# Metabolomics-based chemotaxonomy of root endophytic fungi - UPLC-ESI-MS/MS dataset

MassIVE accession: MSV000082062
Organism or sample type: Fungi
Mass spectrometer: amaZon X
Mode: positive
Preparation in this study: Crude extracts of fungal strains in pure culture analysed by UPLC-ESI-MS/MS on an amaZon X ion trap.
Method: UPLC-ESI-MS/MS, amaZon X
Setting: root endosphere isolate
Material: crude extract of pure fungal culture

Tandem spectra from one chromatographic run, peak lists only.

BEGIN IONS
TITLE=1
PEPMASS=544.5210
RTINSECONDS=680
175.0727 8
269.1400 5
375.2843 6
377.3135 100
378.2761 29
393.2706 20
394.3707 4
411.2901 17
412.2682 7
510.2298 4
END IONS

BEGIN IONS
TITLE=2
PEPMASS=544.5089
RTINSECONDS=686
173.0832 4
175.1177 5
241.1419 5
250.2281 5
251.1069 9
253.2466 5
267.1935 5
287.0876 5
377.2992 100
378.3278 40
393.2941 12
394.2359 5
411.2909 18
412.2869 5
446.0909 5
457.0437 5
500.3203 5
509.2788 6
510.2625 6
516.2827 6
524.4275 6
525.3287 30
526.2621 29
527.1240 5
527.3890 9
528.3432 9
529.2590 8
535.6704 6
END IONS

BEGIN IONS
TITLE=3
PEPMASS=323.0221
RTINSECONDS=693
118.9959 22
137.1153 29
184.1469 36
189.1158 25
192.0838 27
194.0843 36
205.9905 26
215.1470 28
217.1779 26
225.1818 26
243.0101 58
243.2036 30
244.1463 24
251.1134 22
253.2728 32
262.2648 75
268.0930 23
271.1794 36
277.1472 30
279.1013 38
280.2719 31
298.9004 31
301.0461 30
302.1779 48
303.0498 100
303.3282 79
304.2460 37
305.9283 53
END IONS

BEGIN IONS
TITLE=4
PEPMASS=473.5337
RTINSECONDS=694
236.1515 7
267.0865 4
328.1448 4
359.2345 4
373.2606 5
381.1866 6
394.1782 4
401.2279 5
411.1506 7
412.2980 5
427.2503 4
430.6732 4
431.2245 6
437.2670 6
439.2617 7
444.3899 4
454.3401 33
455.2707 32
455.9003 4
456.3607 100
457.2670 20
464.2540 9
END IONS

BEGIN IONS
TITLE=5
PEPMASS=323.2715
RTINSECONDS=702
123.1382 13
139.9914 11
143.0219 17
147.0844 20
149.0120 17
156.1167 23
161.1447 38
165.1505 21
184.2075 11
197.8648 14
202.9587 16
205.0844 16
230.1779 15
237.1882 11
238.0079 11
242.8497 13
251.1536 19
271.1607 20
275.8831 12
279.1973 39
280.2433 24
284.9285 12
287.2093 19
303.2124 100
304.2287 46
305.0973 58
306.2432 15
307.0618 14
END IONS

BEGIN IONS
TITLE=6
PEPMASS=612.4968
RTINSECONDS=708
415.1687 6
482.3766 47
483.3661 14
499.3724 10
500.3693 100
501.3763 37
593.2680 5
END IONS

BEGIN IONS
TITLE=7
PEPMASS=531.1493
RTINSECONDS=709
349.1677 10
374.2035 6
411.3185 7
433.1795 7
494.1940 4
511.3373 100
512.3077 41
513.2936 17
514.3378 4
END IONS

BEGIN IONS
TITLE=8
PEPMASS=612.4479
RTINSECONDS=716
330.1081 11
331.0992 8
332.1255 100
333.0894 66
334.1017 12
482.3555 34
483.3981 18
500.3672 72
501.3897 20
593.1423 5
END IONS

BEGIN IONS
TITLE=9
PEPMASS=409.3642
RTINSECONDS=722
197.0858 14
239.1628 12
251.1392 32
252.1313 53
253.0983 47
254.1526 91
255.1180 13
261.0515 14
265.9750 12
267.0679 27
268.1099 16
269.0797 11
285.0266 16
293.1336 13
295.1183 62
297.1506 12
305.1842 12
311.1530 15
332.0385 18
334.1541 42
335.1191 41
373.2410 20
377.9379 14
378.1676 25
390.2371 13
391.2618 100
392.2377 38
393.1856 11
END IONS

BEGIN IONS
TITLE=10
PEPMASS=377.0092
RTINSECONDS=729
142.0411 8
155.0206 14
157.0667 35
159.0670 20
171.0906 27
183.0447 14
185.0911 10
195.0715 29
197.1386 21
199.0959 13
211.1293 13
213.1448 13
223.0986 13
227.2162 13
237.1296 19
249.1027 12
251.1733 51
252.0805 8
253.1187 32
265.1734 13
279.1908 14
281.2384 8
283.2077 15
293.1768 100
307.2324 36
335.2994 9
357.3098 9
358.1634 9
END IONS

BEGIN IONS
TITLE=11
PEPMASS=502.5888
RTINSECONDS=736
441.2473 4
455.3373 5
473.2539 7
483.2934 18
484.3885 100
485.2976 36
486.2936 10
END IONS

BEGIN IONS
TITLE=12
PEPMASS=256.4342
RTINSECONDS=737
102.1024 94
110.9980 24
121.0405 11
123.0174 15
133.0652 11
135.1449 46
136.0528 12
139.1361 21
143.0609 29
153.0222 13
158.1141 33
158.9977 37
159.1376 19
160.1777 11
173.1154 25
185.0516 32
186.1058 16
187.1766 21
200.1409 17
201.0529 12
212.9990 17
213.1443 10
219.1621 59
226.1335 24
227.1218 12
231.7404 14
237.2228 100
238.2675 18
END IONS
